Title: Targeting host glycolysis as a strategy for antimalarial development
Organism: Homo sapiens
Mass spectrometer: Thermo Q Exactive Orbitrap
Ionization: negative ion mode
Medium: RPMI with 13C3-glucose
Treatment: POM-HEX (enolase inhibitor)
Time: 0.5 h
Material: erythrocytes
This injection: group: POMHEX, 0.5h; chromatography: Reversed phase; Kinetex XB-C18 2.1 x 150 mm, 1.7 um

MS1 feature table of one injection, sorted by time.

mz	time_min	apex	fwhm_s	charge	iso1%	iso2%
180.049	0.59	6.5e3	4	-	-	-
172.097	0.61	8.4e3	20	-	-	-
168.065	0.61	8.0e3	15	-	-	-
163.039	0.62	7.5e3	9	-	-	-
264.952	0.62	6.8e3	18	-	-	-
115.001	0.62	6.7e3	25	-	-	-
328.058	0.63	7.1e3	19	-	-	-
204.025	0.63	5.4e3	9	-	-	-
116.923	0.65	9.7e3	50	-	-	-
187.133	0.65	8.6e3	17	-	-	-
173.046	0.65	7.2e3	11	-	-	-
101.005	0.65	6.1e3	5	-	-	-
159.065	0.66	8.1e3	5	-	-	-
195.076	0.66	7.1e3	19	-	-	-
142.995	0.66	6.8e3	14	-	-	-
428.873	0.66	6.7e3	11	-	-	-
143.008	0.66	6.5e3	5	-	-	-
118.931	0.67	9.2e3	6	-	-	-
141.054	0.67	8.2e3	22	-	-	-
116.919	0.69	8.1e3	9	-	-	-
131.008	0.69	7.6e3	10	-	-	-
88.010	0.69	6.3e3	14	-	-	-
216.998	0.69	4.4e3	5	-	-	-
106.917	0.70	9.1e3	12	-	-	-
177.058	0.70	7.2e3	19	-	-	-
142.013	0.72	7.4e3	27	-	-	-
187.096	0.74	9.3e3	60	-	-	-
102.062	0.75	9.8e3	36	-	-	-
151.061	0.75	8.6e3	30	-	-	-
264.160	0.75	8.4e3	28	-	-	-
172.957	0.75	8.4e3	23	-	-	-
275.966	0.75	6.8e3	9	-	-	-
173.081	0.76	8.0e3	23	-	-	-
260.104	0.76	7.4e3	12	-	-	-
113.053	0.76	7.2e3	28	-	-	-
151.014	0.76	6.9e3	5	-	-	-
77.011	0.76	6.9e3	9	-	-	-
125.070	0.78	9.9e3	34	-	-	-
198.051	0.78	8.6e3	25	-	-	-
163.050	0.78	8.2e3	6	-	-	-
121.050	0.78	6.5e3	10	-	-	-
165.029	0.78	6.3e3	5	-	-	-
123.030	0.78	5.7e3	12	-	-	-
237.973	0.79	8.6e3	14	-	-	-
187.071	0.79	8.2e3	43	-	-	-
209.067	0.79	7.2e3	5	-	-	-
223.028	0.79	7.2e3	14	-	-	-
116.049	0.79	7.0e3	11	-	-	-
115.030	0.79	6.8e3	11	-	-	-
118.968	0.79	6.0e3	14	-	-	-
108.055	0.80	6.6e3	10	-	-	-
209.057	0.82	7.8e3	6	-	-	-
178.050	0.82	7.2e3	18	-	-	-
192.077	0.82	6.5e3	16	-	-	-
61.988	0.83	7.1e3	12	-	-	-
178.043	0.83	6.3e3	6	-	-	-
173.056	0.84	7.8e3	31	-	-	-
188.971	0.86	9.4e3	16	-	-	-
369.925	0.86	8.6e3	21	-	-	-
101.006	0.86	8.5e3	14	-	-	-
190.985	0.86	7.0e3	16	-	-	-
210.060	0.86	5.9e3	8	-	-	-
73.039	0.87	7.3e3	13	-	-	-
148.039	0.88	8.5e3	26	-	-	-
235.961	0.88	8.1e3	12	-	-	-
207.105	0.88	7.7e3	22	-	-	-
162.102	0.88	6.8e3	6	-	-	-
238.975	0.89	5.9e3	6	-	-	-
86.000	0.91	9.4e3	13	-	-	-
149.023	0.91	8.8e3	23	-	-	-
141.010	0.91	8.0e3	31	-	-	-
143.081	0.91	7.9e3	14	-	-	-
159.047	0.91	7.6e3	32	-	-	-
172.097	0.91	6.6e3	9	-	-	-
140.081	0.91	6.3e3	8	-	-	-
134.895	0.92	8.2e3	8	-	-	-
116.919	0.92	8.2e3	12	-	-	-
180.049	0.92	7.6e3	20	-	-	-
186.051	0.92	7.0e3	28	-	-	-
168.065	0.92	6.9e3	4	-	-	-
185.056	0.92	6.0e3	3	-	-	-
208.061	0.93	8.8e3	24	-	-	-
130.094	0.93	8.5e3	26	-	-	-
123.044	0.93	7.9e3	23	-	-	-
141.054	0.93	7.5e3	16	-	-	-
318.974	0.93	7.4e3	8	-	-	-
143.990	0.95	9.8e3	38	-	-	-
223.118	0.95	9.0e3	13	-	-	-
115.021	0.95	8.6e3	10	-	-	-
305.023	0.95	8.1e3	9	-	-	-
180.065	0.95	7.8e3	13	-	-	-
275.966	0.95	7.8e3	14	-	-	-
144.040	0.95	7.5e3	42	-	-	-
428.873	0.95	6.2e3	8	-	-	-
193.061	0.95	6.0e3	8	-	-	-
162.055	0.96	9.7e3	43	-	-	-
240.076	0.96	8.4e3	9	-	-	-
138.038	0.96	7.0e3	11	-	-	-
242.220	0.96	6.8e3	11	-	-	-
80.012	0.96	6.3e3	10	-	-	-
154.995	0.97	7.3e3	7	-	-	-
61.988	0.97	6.9e3	6	-	-	-
183.138	0.97	6.1e3	8	-	-	-
192.077	0.99	7.4e3	6	-	-	-
250.144	1.01	8.9e3	19	-	-	-
209.056	1.01	8.0e3	5	-	-	-
197.092	1.01	7.8e3	5	-	-	-
131.008	1.01	7.4e3	15	-	-	-
115.001	1.01	6.7e3	7	-	-	-
109.022	1.03	9.6e3	4	-	-	-
370.923	1.03	8.6e3	4	-	-	-
175.995	1.03	8.4e3	20	-	-	-
124.002	1.03	8.1e3	6	-	-	-
125.927	1.03	8.0e3	33	-	-	-
218.958	1.03	7.8e3	7	-	-	-
113.053	1.03	7.4e3	9	-	-	-
163.039	1.03	6.9e3	9	-	-	-
99.055	1.03	6.6e3	6	-	-	-
211.133	1.04	7.6e3	14	-	-	-
125.023	1.05	9.1e3	41	-	-	-
184.035	1.05	7.8e3	8	-	-	-
143.020	1.05	7.8e3	11	-	-	-
168.065	1.06	8.6e3	5	-	-	-
118.931	1.06	8.3e3	19	-	-	-
169.122	1.06	7.7e3	4	-	-	-
127.997	1.08	7.9e3	5	-	-	-
61.988	1.09	7.1e3	6	-	-	-
183.102	1.55	8.7e3	4	-	-	-
125.927	1.57	9.1e3	7	-	-	-
115.997	1.62	8.5e3	8	-	-	-
317.004	1.65	9.1e3	7	-	-	-
125.071	1.65	8.7e3	3	-	-	-
219.007	1.69	9.6e3	27	-	-	-
214.905	1.69	9.2e3	4	-	-	-
98.042	1.69	8.5e3	4	-	-	-
141.010	1.69	8.0e3	43	-	-	-
195.077	1.70	8.5e3	5	-	-	-
152.070	1.71	8.9e3	7	-	-	-
142.995	1.71	8.5e3	9	-	-	-
150.888	1.71	8.2e3	5	-	-	-
168.065	1.74	9.9e3	30	-	-	-
124.998	1.74	9.3e3	12	-	-	-
147.040	1.74	9.1e3	9	-	-	-
162.055	1.74	7.9e3	7	-	-	-
77.012	1.74	7.8e3	6	-	-	-
164.034	1.75	7.2e3	6	-	-	-
267.065	1.78	7.7e3	8	-	-	-
74.992	1.79	7.2e3	6	-	-	-
116.931	1.80	7.2e3	5	-	-	-
170.027	1.82	8.5e3	4	-	-	-
162.066	1.84	8.1e3	17	-	-	-
200.173	1.84	7.1e3	6	-	-	-
88.047	1.86	9.4e3	73	-	-	-
157.011	1.86	8.3e3	10	-	-	-
106.917	1.86	6.3e3	8	-	-	-
119.008	1.88	7.9e3	23	-	-	-
94.039	1.88	6.0e3	7	-	-	-
189.979	1.90	9.3e3	25	-	-	-
157.097	1.90	8.4e3	5	-	-	-
118.950	1.90	8.3e3	20	-	-	-
190.949	1.90	7.9e3	13	-	-	-
173.046	1.90	6.2e3	9	-	-	-
177.058	1.91	7.6e3	9	-	-	-
207.967	1.91	7.3e3	7	-	-	-
118.931	1.91	7.3e3	13	-	-	-
328.058	1.92	9.4e3	36	-	-	-
144.040	1.92	9.4e3	27	-	-	-
150.947	1.92	8.0e3	9	-	-	-
178.043	1.95	8.1e3	40	-	-	-
264.160	1.96	9.5e3	18	-	-	-
187.071	1.96	8.4e3	18	-	-	-
75.026	1.96	8.3e3	13	-	-	-
74.989	1.96	7.7e3	5	-	-	-
118.968	1.96	7.0e3	8	-	-	-
173.117	1.97	9.4e3	17	-	-	-
172.097	1.97	8.1e3	9	-	-	-
393.962	1.99	9.4e3	26	-	-	-
165.029	1.99	8.2e3	11	-	-	-
123.038	1.99	7.7e3	4	-	-	-
185.056	1.99	7.4e3	17	-	-	-
90.932	2.00	9.5e3	12	-	-	-
260.104	2.00	7.9e3	13	-	-	-
141.054	2.00	7.5e3	10	-	-	-
138.889	2.00	6.7e3	11	-	-	-
183.040	2.00	5.9e3	5	-	-	-
127.075	2.01	8.8e3	20	-	-	-
151.951	2.01	8.8e3	25	-	-	-
116.919	2.01	8.1e3	36	-	-	-
61.988	2.01	7.7e3	5	-	-	-
125.927	2.01	6.8e3	5	-	-	-
169.122	2.03	1.0e4	24	-	-	-
215.041	2.03	9.7e3	7	-	-	-
173.056	2.03	8.4e3	7	-	-	-
103.030	2.03	8.2e3	7	-	-	-
109.998	2.03	8.1e3	21	-	-	-
152.070	2.03	8.1e3	6	-	-	-
237.978	2.03	7.7e3	8	-	-	-
142.086	2.03	7.0e3	6	-	-	-
267.065	2.03	6.8e3	22	-	-	-
173.081	2.04	8.8e3	35	-	-	-
83.049	2.04	8.0e3	14	-	-	-
179.081	2.05	7.5e3	5	-	-	-
65.957	2.05	6.6e3	6	-	-	-
159.047	2.07	8.2e3	19	-	-	-
113.053	2.09	7.1e3	4	-	-	-
160.060	2.11	7.0e3	9	-	-	-
118.968	2.12	7.3e3	10	-	-	-
172.957	2.12	6.9e3	6	-	-	-
73.039	2.12	6.4e3	9	-	-	-
77.011	2.13	8.1e3	11	-	-	-
168.029	2.13	8.1e3	14	-	-	-
187.097	2.13	7.9e3	6	-	-	-
187.133	2.13	6.6e3	9	-	-	-
86.000	2.15	7.3e3	17	-	-	-
157.011	2.16	9.0e3	18	-	-	-
131.008	2.16	8.5e3	10	-	-	-
125.927	2.16	7.8e3	6	-	-	-
209.067	2.16	7.7e3	8	-	-	-
109.022	2.16	7.5e3	9	-	-	-
240.076	2.16	6.2e3	5	-	-	-
213.149	2.17	6.9e3	10	-	-	-
133.013	2.17	6.8e3	10	-	-	-
170.027	2.17	6.5e3	12	-	-	-
193.061	2.18	6.2e3	6	-	-	-
136.047	2.20	7.6e3	8	-	-	-
147.967	2.21	8.4e3	13	-	-	-
137.053	2.21	8.3e3	8	-	-	-
121.050	2.22	9.3e3	14	-	-	-
173.117	2.22	7.4e3	14	-	-	-
101.006	2.22	6.9e3	10	-	-	-
167.081	2.24	7.0e3	8	-	-	-
171.047	2.24	6.9e3	6	-	-	-
103.029	2.26	9.0e3	14	-	-	-
186.051	2.28	8.0e3	29	-	-	-
187.071	2.29	8.8e3	38	-	-	-
264.952	2.30	8.4e3	15	-	-	-
237.973	2.30	8.2e3	21	-	-	-
222.120	2.30	7.7e3	3	-	-	-
94.039	2.30	7.7e3	13	-	-	-
171.065	2.30	7.5e3	10	-	-	-
151.014	2.30	6.5e3	13	-	-	-
204.025	2.32	8.7e3	6	-	-	-
164.034	2.32	8.4e3	28	-	-	-
187.096	2.32	8.2e3	5	-	-	-
219.098	2.32	7.4e3	14	-	-	-
115.001	2.32	5.6e3	8	-	-	-
207.967	2.37	6.6e3	18	-	-	-
210.921	2.37	6.3e3	9	-	-	-
106.979	2.38	9.3e3	55	-	-	-
147.040	2.38	9.0e3	43	-	-	-
151.061	2.38	8.9e3	24	-	-	-
149.023	2.38	8.8e3	9	-	-	-
170.027	2.38	8.1e3	6	-	-	-
148.039	2.38	7.7e3	32	-	-	-
187.133	2.40	9.1e3	5	-	-	-
167.056	2.40	8.6e3	27	-	-	-
151.951	2.40	8.0e3	19	-	-	-
141.010	2.40	7.3e3	30	-	-	-
94.039	2.40	7.3e3	10	-	-	-
260.104	2.41	8.8e3	36	-	-	-
183.138	2.41	7.6e3	6	-	-	-
393.962	2.42	7.7e3	4	-	-	-
267.065	2.44	9.2e3	9	-	-	-
109.022	2.44	8.1e3	21	-	-	-
195.077	2.44	7.7e3	14	-	-	-
118.931	2.44	6.0e3	6	-	-	-
159.047	2.45	9.6e3	5	-	-	-
163.039	2.45	7.6e3	5	-	-	-
174.946	2.45	7.4e3	17	-	-	-
341.031	2.45	6.5e3	9	-	-	-
165.029	2.46	7.4e3	16	-	-	-
214.071	2.46	6.7e3	13	-	-	-
202.029	2.46	6.7e3	11	-	-	-
213.149	2.48	8.1e3	8	-	-	-
185.056	2.48	8.0e3	36	-	-	-
103.030	2.48	7.8e3	15	-	-	-
162.102	2.48	6.6e3	13	-	-	-
198.051	2.49	8.4e3	16	-	-	-
168.029	2.49	7.5e3	13	-	-	-
195.051	2.49	6.8e3	5	-	-	-
160.039	2.49	6.2e3	11	-	-	-
169.122	2.50	8.9e3	35	-	-	-
77.012	2.50	6.4e3	6	-	-	-
61.988	2.53	7.1e3	9	-	-	-
157.097	2.53	6.9e3	7	-	-	-
143.081	2.54	9.9e3	21	-	-	-
73.039	2.54	7.0e3	7	-	-	-
328.058	2.54	6.8e3	31	-	-	-
123.030	2.54	6.3e3	6	-	-	-
428.873	2.55	7.2e3	6	-	-	-
171.065	2.55	6.6e3	3	-	-	-
190.949	2.57	9.0e3	27	-	-	-
69.009	2.57	7.9e3	13	-	-	-
240.076	2.57	7.4e3	9	-	-	-
144.040	2.58	8.0e3	18	-	-	-
118.968	2.58	6.9e3	8	-	-	-
113.053	2.61	8.1e3	25	-	-	-
143.008	2.62	8.7e3	22	-	-	-
130.094	2.62	8.1e3	19	-	-	-
353.049	2.62	7.6e3	8	-	-	-
210.921	2.62	7.1e3	6	-	-	-
94.039	2.63	9.9e3	17	-	-	-
143.990	2.63	7.9e3	13	-	-	-
165.054	2.63	6.7e3	9	-	-	-
318.974	2.63	6.7e3	6	-	-	-
118.931	2.64	7.5e3	13	-	-	-
264.952	2.64	7.3e3	14	-	-	-
179.081	2.64	6.1e3	6	-	-	-
96.031	2.66	9.9e3	73	-	-	-
222.120	2.66	9.7e3	19	-	-	-
121.050	2.66	7.7e3	8	-	-	-
86.000	2.66	7.6e3	7	-	-	-
168.065	2.66	7.6e3	14	-	-	-
74.031	2.67	8.8e3	14	-	-	-
207.105	2.67	8.1e3	13	-	-	-
171.065	2.67	7.7e3	6	-	-	-
183.138	2.67	6.7e3	8	-	-	-
88.010	2.68	6.7e3	6	-	-	-
161.011	2.68	6.6e3	6	-	-	-
195.076	2.70	7.9e3	13	-	-	-
116.919	2.70	6.5e3	12	-	-	-
201.087	2.70	6.4e3	8	-	-	-
264.160	2.72	7.0e3	12	-	-	-
167.081	2.78	7.2e3	12	-	-	-
159.065	2.79	7.2e3	9	-	-	-
149.023	2.80	9.2e3	19	-	-	-
83.049	2.80	7.6e3	48	-	-	-
172.957	2.80	7.3e3	13	-	-	-
86.000	2.80	7.2e3	3	-	-	-
73.039	2.80	7.1e3	13	-	-	-
165.054	2.80	6.6e3	5	-	-	-
168.065	2.80	6.4e3	10	-	-	-
161.063	2.80	6.0e3	7	-	-	-
131.008	2.83	7.2e3	12	-	-	-
101.005	2.83	7.1e3	9	-	-	-
123.030	2.84	6.9e3	8	-	-	-
318.974	2.84	5.7e3	6	-	-	-
213.149	2.86	7.8e3	11	-	-	-
115.001	2.86	6.2e3	6	-	-	-
63.991	2.86	5.3e3	3	-	-	-
118.968	2.87	7.3e3	10	-	-	-
198.051	2.87	7.3e3	7	-	-	-
163.039	2.87	6.7e3	12	-	-	-
195.051	2.88	7.6e3	6	-	-	-
369.925	2.88	7.5e3	7	-	-	-
116.931	2.90	7.1e3	9	-	-	-
207.105	2.91	7.3e3	4	-	-	-
143.990	2.92	7.2e3	11	-	-	-
121.050	2.92	6.2e3	4	-	-	-
219.175	2.92	6.0e3	5	-	-	-
240.077	2.95	7.3e3	5	-	-	-
